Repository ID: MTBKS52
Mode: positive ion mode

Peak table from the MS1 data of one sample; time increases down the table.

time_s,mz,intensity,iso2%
740,109.522,4.1e0,-
740,481.297,4.1e0,-
740,137.967,1.0e1,-
741,130.149,2.0e0,-
741,371.290,1.0e1,-
742,145.961,1.7e1,-
742,101.077,9.1e0,-
742,119.958,4.1e0,-
742,130.968,1.7e1,-
742,126.961,9.1e0,-
742,296.894,4.1e0,-
743,110.523,6.1e0,-
743,315.910,3.0e0,-
743,160.971,2.7e0,-
743,480.306,5.2e0,-
743,111.943,2.0e0,-
743,372.269,2.0e0,-
744,284.929,7.6e0,-
744,100.962,4.1e0,-
744,109.027,4.1e0,-
744,241.886,2.3e1,-
744,146.985,4.1e0,-
746,100.015,1.5e1,-
746,101.074,1.2e1,-
746,114.019,9.1e0,-
746,473.354,5.1e0,-
746,157.028,2.3e0,-
746,111.980,6.4e0,-
746,166.997,2.0e0,-
747,156.995,9.8e0,-
747,178.989,7.1e0,-
747,243.891,1.5e1,-
747,150.004,4.6e0,-
748,182.972,3.2e1,-
748,125.967,8.1e0,-
748,110.020,3.8e1,-
748,101.508,9.1e0,-
748,102.511,6.7e0,-
748,517.374,5.1e0,-
748,103.957,5.1e0,-
